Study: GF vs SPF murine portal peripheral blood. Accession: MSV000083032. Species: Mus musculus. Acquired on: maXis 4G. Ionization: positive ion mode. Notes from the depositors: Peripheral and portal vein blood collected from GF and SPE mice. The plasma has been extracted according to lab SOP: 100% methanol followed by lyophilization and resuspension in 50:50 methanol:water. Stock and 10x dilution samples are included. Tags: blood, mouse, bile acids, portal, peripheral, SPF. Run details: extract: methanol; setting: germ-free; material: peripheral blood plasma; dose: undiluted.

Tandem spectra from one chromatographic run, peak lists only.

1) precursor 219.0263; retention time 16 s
[82.9474, 2517]
[90.9770, 2644]
[104.1084, 903]
[114.0117, 1000]
[135.0031, 1194]
[150.9756, 5097]
[159.0279, 2129]
[159.0492, 1387]
[159.0658, 1097]
[160.0018, 1129]
[160.1324, 1194]
[162.0526, 4065]
[162.1113, 903]
[177.0600, 2549]
[184.9902, 1097]
[193.0512, 1516]
[203.0562, 1355]
[219.0294, 9999]

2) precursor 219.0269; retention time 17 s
[85.0300, 8740]
[86.0308, 1468]
[95.9720, 1188]
[150.9783, 1153]
[159.0292, 5661]
[159.0613, 3704]
[160.0298, 1153]
[160.0680, 1888]
[162.0564, 1258]
[162.9936, 2481]
[177.0601, 1503]
[177.1631, 1782]
[183.0164, 1294]
[184.9797, 4894]
[202.0744, 1013]
[203.0414, 2831]
[217.0668, 1468]
[219.0301, 9999]

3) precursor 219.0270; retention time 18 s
[85.0301, 7734]
[90.0566, 1528]
[116.0741, 1616]
[140.9915, 1616]
[141.0235, 2752]
[148.9750, 1835]
[155.0298, 2883]
[159.0279, 7077]
[159.0617, 1747]
[160.0663, 1704]
[162.9983, 1835]
[173.0918, 1528]
[184.9805, 5546]
[188.0118, 1747]
[191.0408, 3889]
[203.0511, 4804]
[203.0774, 1878]
[219.0292, 9999]

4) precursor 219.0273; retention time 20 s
[84.9629, 967]
[85.0258, 1645]
[90.0554, 761]
[100.9916, 741]
[120.0724, 782]
[150.9820, 720]
[156.0672, 720]
[159.0311, 1131]
[159.0702, 1357]
[162.0453, 823]
[177.0741, 1357]
[181.0230, 761]
[184.9857, 2695]
[191.0526, 905]
[197.0077, 741]
[203.0817, 803]
[217.0672, 1255]
[219.0270, 9999]

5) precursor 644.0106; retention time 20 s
[135.0064, 709]
[164.9288, 1107]
[178.0249, 262]
[184.9804, 770]
[186.9116, 421]
[191.0436, 239]
[191.0774, 508]
[203.0523, 3315]
[234.9813, 284]
[242.9369, 265]
[280.0986, 345]
[282.9599, 641]
[289.0438, 273]
[296.9352, 239]
[350.8347, 250]
[359.0283, 296]
[464.9903, 250]
[644.0108, 9999]

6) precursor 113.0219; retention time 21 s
[95.0628, 572]
[113.0214, 9999]

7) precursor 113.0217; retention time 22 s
[81.0443, 475]
[95.0229, 475]
[95.0644, 812]
[113.0231, 9999]

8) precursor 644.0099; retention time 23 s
[154.9714, 318]
[159.0268, 328]
[164.9279, 766]
[184.9793, 738]
[203.0522, 1462]
[204.0570, 346]
[212.9722, 245]
[217.0612, 475]
[219.0285, 346]
[226.0479, 434]
[234.9852, 295]
[242.9364, 254]
[280.0908, 332]
[282.9514, 397]
[389.8142, 235]
[441.9538, 240]
[480.8525, 240]
[644.0099, 9999]

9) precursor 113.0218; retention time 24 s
[96.0077, 1339]
[110.0690, 577]
[113.0224, 9999]

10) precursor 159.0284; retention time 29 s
[90.9501, 716]
[98.9751, 338]
[102.0922, 742]
[108.9592, 417]
[113.0732, 286]
[113.9653, 352]
[140.0047, 286]
[140.0833, 417]
[159.0278, 9999]

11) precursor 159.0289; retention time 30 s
[78.9956, 259]
[84.0463, 519]
[85.0653, 432]
[94.0011, 533]
[97.0296, 533]
[112.0420, 547]
[114.0569, 475]
[147.0123, 706]
[159.0298, 9999]

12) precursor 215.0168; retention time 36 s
[97.0660, 2038]
[98.9769, 2232]
[102.9851, 1748]
[105.0533, 1795]
[120.0155, 3108]
[127.0410, 3542]
[127.0866, 1795]
[128.0257, 2185]
[128.9886, 1748]
[137.0287, 4126]
[145.0591, 1893]
[154.0484, 3398]
[158.9993, 2087]
[169.0354, 2087]
[174.9989, 2038]
[179.0497, 1844]
[193.0049, 1893]
[215.0135, 9999]

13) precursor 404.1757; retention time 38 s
[86.0957, 2031]
[113.0371, 2031]
[132.1013, 2629]
[146.0581, 2187]
[158.0617, 1979]
[159.0713, 1900]
[172.0855, 2578]
[175.0896, 1822]
[176.0904, 1797]
[185.0986, 2187]
[186.1078, 1953]
[207.0209, 1666]
[251.1059, 2578]
[284.0829, 7890]
[286.0893, 2187]
[317.1079, 2344]
[360.1860, 9999]
[404.1772, 7553]

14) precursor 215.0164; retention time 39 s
[84.0453, 2179]
[101.9973, 1194]
[112.0767, 1402]
[120.0125, 1701]
[130.0492, 2447]
[132.1030, 2298]
[133.0338, 1612]
[140.0222, 1254]
[145.0641, 1134]
[148.0184, 1284]
[162.0302, 1642]
[171.0437, 1224]
[175.0491, 1433]
[177.0326, 1582]
[179.0498, 2597]
[193.0057, 2119]
[197.0794, 1313]
[215.0182, 9999]

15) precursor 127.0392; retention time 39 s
[84.9616, 9999]
[85.0267, 759]
[89.9394, 559]
[97.0331, 539]
[99.0442, 2215]
[102.9718, 3752]
[109.0299, 738]
[109.0778, 499]
[110.0380, 718]
[110.9745, 818]
[119.0209, 738]
[127.0365, 8881]

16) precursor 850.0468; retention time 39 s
[159.0219, 426]
[203.0549, 943]
[215.0159, 540]
[227.9221, 411]
[245.9344, 525]
[248.9664, 395]
[258.1164, 411]
[288.0197, 464]
[394.9182, 403]
[426.7944, 418]
[466.9165, 502]
[543.9597, 449]
[563.9584, 525]
[675.9822, 677]
[808.0006, 9999]
[809.0049, 2060]
[830.1357, 395]
[850.0526, 1368]

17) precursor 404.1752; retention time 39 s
[127.0305, 873]
[130.0529, 1345]
[132.1036, 909]
[160.0732, 1836]
[176.0181, 1218]
[176.0920, 891]
[185.0974, 1455]
[249.0960, 891]
[250.1008, 909]
[251.1039, 2073]
[258.9957, 818]
[273.1089, 727]
[284.0850, 2436]
[360.1855, 7182]
[361.1864, 2163]
[388.1677, 727]
[402.1157, 782]
[404.1745, 9999]

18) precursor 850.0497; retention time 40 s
[137.0463, 1290]
[144.0060, 720]
[164.9226, 598]
[203.0546, 1046]
[215.0187, 761]
[225.9299, 829]
[245.9350, 1766]
[317.9412, 801]
[319.9334, 815]
[333.1649, 652]
[383.9351, 584]
[443.9012, 707]
[460.9803, 652]
[563.9653, 2065]
[717.0660, 707]
[807.9949, 9999]
[809.0104, 4714]
[850.0587, 1698]

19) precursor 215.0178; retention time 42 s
[76.0209, 1174]
[120.0098, 607]
[130.0518, 1133]
[131.9746, 627]
[135.0549, 850]
[146.9966, 1194]
[157.0863, 648]
[160.0275, 668]
[161.0181, 709]
[162.0152, 729]
[177.0271, 668]
[180.0470, 789]
[183.0182, 709]
[188.9219, 1093]
[190.0405, 749]
[191.0473, 1276]
[197.0401, 668]
[215.0162, 9999]

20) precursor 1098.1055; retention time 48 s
[160.0766, 9999]
[161.0790, 1197]
[177.1030, 4812]
[178.1046, 518]
[922.0074, 408]

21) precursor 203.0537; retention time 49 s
[84.0477, 876]
[97.0309, 572]
[99.0417, 662]
[102.0941, 698]
[109.0640, 734]
[113.0204, 590]
[126.0267, 751]
[126.0537, 626]
[127.0372, 1037]
[132.0446, 626]
[146.9606, 572]
[148.9871, 554]
[149.0104, 644]
[158.0603, 1180]
[159.9812, 715]
[182.9452, 644]
[184.9762, 823]
[203.0557, 9999]

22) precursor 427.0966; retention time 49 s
[130.0514, 1907]
[144.0116, 1860]
[151.9828, 2558]
[160.0734, 1675]
[163.1493, 1767]
[179.0407, 1767]
[200.0482, 1581]
[235.0133, 2047]
[268.9044, 1628]
[271.9721, 2047]
[288.0276, 1814]
[297.7969, 1999]
[297.8986, 1581]
[298.0516, 9999]
[305.9778, 1581]
[332.9602, 2605]
[351.9191, 2047]
[362.0281, 2232]

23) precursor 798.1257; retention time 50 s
[132.0785, 371]
[160.0761, 9999]
[161.0772, 1754]
[162.0860, 423]
[177.1040, 3457]
[203.0488, 1332]
[209.0087, 382]
[216.9943, 382]
[230.0702, 547]
[278.9629, 402]
[460.9423, 413]
[465.8891, 423]
[477.9824, 485]
[616.1793, 413]
[619.0070, 413]
[622.0200, 1311]
[623.9406, 506]
[733.0217, 402]

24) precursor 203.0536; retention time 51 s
[85.0304, 779]
[103.0963, 817]
[115.0213, 817]
[122.0675, 875]
[126.0441, 723]
[130.9990, 742]
[137.0277, 779]
[140.0727, 1045]
[146.0565, 665]
[156.9491, 912]
[158.1225, 665]
[172.9503, 760]
[177.9804, 684]
[178.9937, 646]
[186.1127, 665]
[194.0813, 837]
[195.0821, 723]
[203.0545, 9999]

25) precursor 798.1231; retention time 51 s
[133.0584, 596]
[136.0629, 460]
[160.0532, 497]
[160.0772, 9999]
[161.0771, 1130]
[164.9219, 770]
[177.1036, 6098]
[280.9288, 733]
[289.0397, 534]
[291.0716, 522]
[322.1234, 571]
[401.3293, 447]
[415.9525, 522]
[423.0265, 547]
[513.0093, 460]
[599.9084, 646]
[621.9621, 460]
[622.0193, 1577]

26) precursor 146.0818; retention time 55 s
[76.0408, 9999]
[83.0110, 316]
[84.9608, 1052]
[85.0297, 1451]
[97.0282, 988]
[99.0462, 1409]
[100.0760, 358]
[101.0225, 316]
[105.0446, 294]
[110.0332, 410]
[127.0414, 1262]
[128.0352, 431]
[128.9406, 231]
[130.0489, 1157]
[130.0927, 684]
[131.1496, 210]
[131.9610, 273]
[146.0817, 1661]

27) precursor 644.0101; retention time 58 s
[136.0639, 1316]
[152.0632, 1542]
[153.0436, 1203]
[160.0792, 1165]
[177.1045, 1578]
[189.0850, 1354]
[269.0978, 1654]
[272.9398, 1203]
[277.0542, 1316]
[298.9286, 1954]
[301.0101, 1354]
[325.1245, 1654]
[364.9771, 1316]
[385.0324, 1090]
[446.9466, 1165]
[465.3083, 1128]
[556.5947, 1616]
[644.0140, 9999]

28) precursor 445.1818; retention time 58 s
[123.0528, 549]
[136.0619, 1544]
[137.0475, 9999]
[160.0754, 5712]
[177.1038, 1527]
[178.1102, 514]
[203.0570, 686]
[214.9652, 532]
[217.9630, 566]
[230.9935, 652]
[243.9664, 514]
[269.0773, 1218]
[279.9987, 635]
[322.0521, 497]
[325.9091, 566]
[332.0612, 583]
[337.0521, 789]
[346.9749, 549]

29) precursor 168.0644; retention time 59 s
[84.9604, 9999]
[93.9345, 922]
[102.9724, 922]
[107.9631, 956]
[112.9664, 1535]
[125.9844, 375]
[126.9907, 1092]
[144.9626, 956]
[148.9753, 2627]
[151.0766, 785]
[151.0975, 375]
[164.0652, 1706]
[168.0626, 4096]

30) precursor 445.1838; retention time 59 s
[122.0742, 649]
[133.0614, 1067]
[136.0629, 2320]
[137.0464, 9999]
[138.0624, 1114]
[160.0782, 3967]
[177.1049, 5009]
[217.0802, 788]
[244.9519, 696]
[248.9040, 975]
[265.0253, 835]
[268.1053, 5361]
[269.0931, 3108]
[317.0774, 788]
[328.9551, 788]
[334.0398, 1114]
[338.9303, 1067]
[418.7373, 812]

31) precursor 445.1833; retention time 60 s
[84.0480, 966]
[132.1017, 593]
[136.0648, 763]
[137.0467, 9999]
[138.0486, 2068]
[143.0488, 678]
[160.0759, 6337]
[161.0780, 1084]
[177.0386, 763]
[177.1065, 1067]
[268.1035, 1492]
[269.0877, 1152]
[270.9132, 678]
[276.9650, 898]
[278.9455, 746]
[306.8953, 610]
[399.9682, 610]
[402.8076, 610]

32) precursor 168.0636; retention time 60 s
[84.9575, 1324]
[85.0685, 1196]
[102.9715, 1880]
[105.9650, 1538]
[116.0037, 1623]
[120.0793, 2392]
[121.0880, 4272]
[125.9854, 2905]
[127.0084, 1709]
[130.9641, 1410]
[131.9667, 1282]
[132.0644, 2008]
[144.9822, 1709]
[146.9980, 1452]
[151.0953, 1623]
[152.9695, 1410]
[162.0058, 1709]
[168.0657, 9999]

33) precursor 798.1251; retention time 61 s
[137.0461, 311]
[159.0728, 331]
[160.0772, 9999]
[161.0780, 1225]
[175.0898, 241]
[177.1041, 4982]
[178.1089, 291]
[291.0715, 201]
[386.9196, 211]
[455.9819, 226]
[622.0278, 1903]
[623.0333, 347]
[749.9928, 281]

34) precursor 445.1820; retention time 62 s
[122.0704, 232]
[130.1587, 314]
[133.0527, 232]
[136.0155, 232]
[136.0636, 253]
[137.0472, 9999]
[138.0444, 990]
[160.0763, 5878]
[161.0780, 928]
[166.0885, 505]
[177.1043, 2375]
[178.1077, 389]
[225.9852, 225]
[268.1060, 259]
[269.0899, 2470]
[273.0222, 246]
[279.0895, 225]
[391.9775, 225]

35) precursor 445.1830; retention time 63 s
[103.0567, 466]
[120.0826, 380]
[132.0807, 749]
[137.0264, 434]
[137.0468, 9999]
[138.0487, 353]
[160.0766, 3398]
[161.0858, 508]
[166.0897, 808]
[177.1020, 1488]
[178.1060, 310]
[184.0844, 219]
[239.0462, 246]
[269.0890, 829]
[282.0551, 203]
[300.0086, 246]
[300.1251, 219]

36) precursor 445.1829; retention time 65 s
[137.0466, 9999]
[138.0455, 873]
[139.0491, 579]
[160.0768, 3674]
[161.0769, 873]
[166.0877, 351]
[176.0233, 323]
[177.1035, 3010]
[193.0031, 332]
[220.9995, 570]
[246.9246, 342]
[261.1958, 332]
[262.0871, 389]
[264.9080, 313]
[269.0878, 1311]
[270.0747, 389]
[345.9953, 313]
[346.9340, 370]

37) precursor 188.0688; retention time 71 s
[84.9613, 928]
[85.0294, 1044]
[102.9718, 1072]
[113.9657, 1883]
[129.9524, 1160]
[130.0051, 1072]
[130.0637, 1594]
[143.0014, 1160]
[144.9699, 1072]
[147.0665, 1971]
[158.9974, 956]
[160.9767, 1305]
[162.0929, 5073]
[170.0650, 986]
[172.0735, 2927]
[174.0760, 1391]
[176.9819, 1130]
[188.0697, 9999]

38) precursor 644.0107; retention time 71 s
[120.0804, 2585]
[166.0836, 2510]
[184.0302, 1199]
[209.0913, 1124]
[210.0458, 1273]
[320.8445, 1199]
[356.9940, 1161]
[363.0779, 1048]
[379.9775, 1048]
[433.9281, 1349]
[438.9308, 1535]
[462.0489, 1161]
[475.0123, 1199]
[485.9508, 1349]
[487.9541, 1573]
[608.8553, 1273]
[620.9785, 1236]
[644.0119, 9999]

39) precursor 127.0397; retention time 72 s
[81.0282, 447]
[84.9612, 9999]
[85.9647, 530]
[88.0214, 844]
[99.0040, 447]
[99.0443, 480]
[100.1021, 629]
[102.0167, 646]
[102.9689, 1672]
[108.0139, 778]
[109.0283, 1076]
[110.0287, 695]
[113.0255, 878]
[120.9843, 612]
[122.9764, 513]
[124.0312, 546]
[127.0366, 3825]

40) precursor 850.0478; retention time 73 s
[92.0317, 496]
[153.0411, 432]
[166.0860, 754]
[167.0925, 386]
[188.0681, 809]
[203.0508, 386]
[228.9106, 469]
[285.0868, 579]
[312.8441, 441]
[319.9291, 827]
[411.9415, 413]
[451.9606, 450]
[655.9799, 892]
[807.9207, 588]
[808.0031, 9999]
[809.0110, 1828]
[810.0097, 745]
[850.0353, 1581]

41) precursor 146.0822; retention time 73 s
[76.0402, 9999]
[77.0430, 1310]
[84.0458, 499]
[84.9609, 810]
[85.0298, 1970]
[87.0324, 436]
[97.0282, 573]
[98.9851, 536]
[99.0430, 1222]
[115.0388, 461]
[116.9686, 449]
[118.9431, 536]
[127.0409, 324]
[129.0208, 474]
[130.0566, 399]
[130.0764, 324]
[141.0014, 411]
[146.0832, 3776]

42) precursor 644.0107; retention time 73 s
[99.9478, 1196]
[120.0758, 1305]
[132.1006, 1196]
[170.9950, 1305]
[231.0350, 1160]
[263.0157, 1377]
[317.9759, 1449]
[350.1096, 1232]
[378.0459, 1087]
[382.8872, 1848]
[384.8778, 1485]
[390.9326, 1196]
[432.8055, 1160]
[493.8918, 1051]
[531.8340, 1232]
[561.0189, 1666]
[578.7492, 1232]
[644.0103, 9999]

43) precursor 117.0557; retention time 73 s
[75.0263, 4129]
[81.0334, 6739]
[84.0438, 3369]
[88.9318, 3151]
[99.0431, 9999]
[103.0612, 3042]

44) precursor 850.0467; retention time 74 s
[166.0857, 687]
[215.9711, 881]
[227.9257, 795]
[236.9592, 505]
[238.9567, 505]
[247.9288, 644]
[248.1195, 451]
[285.0843, 430]
[307.0638, 666]
[337.1359, 515]
[339.9486, 677]
[413.9026, 601]
[586.8923, 548]
[675.9802, 762]
[693.9772, 612]
[807.9968, 9999]
[809.0048, 1246]
[850.0454, 2780]

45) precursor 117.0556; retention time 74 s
[87.9950, 1852]
[91.0519, 1376]
[93.0698, 2486]
[98.9709, 2169]
[117.0583, 9999]

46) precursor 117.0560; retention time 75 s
[75.0019, 4167]
[98.9755, 3542]
[103.0535, 9999]
[117.0593, 7499]

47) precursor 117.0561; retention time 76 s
[75.0268, 3737]
[98.0596, 2149]
[99.0517, 5605]
[100.9913, 1401]
[117.0561, 9999]

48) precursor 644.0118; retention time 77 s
[151.0571, 1428]
[166.9219, 1428]
[191.0640, 1567]
[212.0883, 1383]
[260.9398, 1521]
[285.0814, 1705]
[286.0413, 2442]
[301.9997, 2212]
[376.9931, 1383]
[383.0194, 2027]
[406.8561, 1612]
[419.8738, 2120]
[442.8135, 2120]
[475.0107, 1474]
[477.9146, 1428]
[561.8889, 1428]
[603.7422, 1612]
[644.0098, 9999]

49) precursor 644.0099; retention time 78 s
[166.0900, 951]
[188.0759, 925]
[275.8986, 823]
[276.8297, 823]
[320.0552, 925]
[332.8795, 823]
[340.0531, 848]
[360.9330, 797]
[361.9364, 925]
[394.9221, 925]
[394.9674, 874]
[414.9149, 797]
[480.8723, 797]
[481.1060, 1054]
[533.2642, 1003]
[543.4388, 1003]
[587.9103, 874]
[644.0123, 9999]

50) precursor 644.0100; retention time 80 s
[201.8905, 1503]
[247.1272, 1760]
[278.8562, 1888]
[286.1368, 1073]
[314.9469, 1288]
[322.1279, 1288]
[335.0265, 1888]
[352.9322, 1503]
[358.0349, 1116]
[382.0028, 1288]
[384.0076, 1116]
[389.9234, 1116]
[404.4790, 1545]
[438.9734, 1503]
[544.6964, 1760]
[558.9354, 1244]
[570.8832, 1159]
[644.0159, 9999]

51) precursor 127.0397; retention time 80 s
[80.9965, 1218]
[84.9606, 9999]
[85.9639, 478]
[97.0305, 696]
[98.9556, 304]
[99.0060, 1000]
[102.9713, 1369]
[108.9910, 870]
[109.0265, 782]
[127.0401, 5849]

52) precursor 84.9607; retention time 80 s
[84.9608, 9999]
[85.0230, 1307]

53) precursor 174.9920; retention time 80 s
[84.9612, 9999]
[100.1096, 1360]
[100.9908, 3320]
[110.1070, 1440]
[112.0912, 1400]
[116.0733, 1800]
[118.9995, 3120]
[128.9854, 4040]
[131.0192, 1360]
[132.0823, 960]
[135.9505, 1600]
[146.9981, 5122]
[148.0190, 1280]
[148.9966, 1200]
[151.0113, 1720]
[159.0763, 1400]
[160.0703, 960]
[168.9613, 1479]

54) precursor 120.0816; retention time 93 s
[78.9860, 497]
[84.9599, 294]
[93.0683, 1025]
[97.9918, 325]
[101.0256, 558]
[102.0462, 436]
[103.0558, 2325]
[104.0567, 406]
[120.0824, 9999]

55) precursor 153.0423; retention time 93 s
[78.9980, 3413]
[83.0265, 1111]
[88.9530, 1428]
[92.0258, 1507]
[92.9540, 1269]
[104.0136, 2063]
[110.0336, 992]
[115.0602, 1666]
[121.0385, 1666]
[124.9990, 1031]
[133.9488, 1111]
[134.9383, 1310]
[135.0029, 2341]
[135.9509, 952]
[136.0178, 4404]
[142.0423, 1786]
[153.0430, 9999]

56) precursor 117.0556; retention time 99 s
[76.0396, 9999]
[80.9458, 5661]
[88.9321, 7737]
[101.0185, 8113]
[114.0268, 6604]

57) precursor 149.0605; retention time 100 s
[84.9617, 9999]
[102.0579, 697]
[102.9766, 570]
[105.0345, 460]
[115.0397, 1141]
[123.9626, 475]
[130.9324, 444]
[130.9688, 1268]

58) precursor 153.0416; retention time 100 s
[78.9843, 411]
[88.9541, 431]
[95.0468, 319]
[106.9923, 555]
[110.0063, 421]
[110.0373, 545]
[116.9878, 421]
[117.9412, 319]
[125.0065, 329]
[126.9972, 421]
[128.0235, 1079]
[134.9447, 668]
[134.9858, 319]
[136.0145, 2272]
[136.9335, 288]
[137.0197, 329]
[139.0257, 648]
[153.0409, 9999]

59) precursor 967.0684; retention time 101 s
[148.0824, 1333]
[271.9012, 1372]
[279.9577, 1255]
[321.9231, 2235]
[347.9936, 1255]
[530.7529, 1490]
[582.0338, 1294]
[618.8798, 1451]
[635.6046, 1490]
[689.7905, 1412]
[700.3716, 1412]
[706.4318, 1608]
[716.8911, 1294]
[760.8384, 1529]
[790.0187, 1490]
[922.0132, 9999]
[923.0341, 6430]
[924.0352, 1843]

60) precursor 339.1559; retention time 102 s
[118.9201, 347]
[160.0757, 9999]
[161.0782, 1351]
[174.0748, 413]
[177.0927, 422]
[183.1042, 422]
[201.1078, 582]
[207.0362, 507]
[209.0872, 394]
[219.1212, 375]
[237.0596, 384]
[257.1069, 384]
[292.1201, 544]
[292.1602, 403]
[321.1415, 760]
[322.1295, 751]
[337.1075, 722]
[339.1572, 3957]
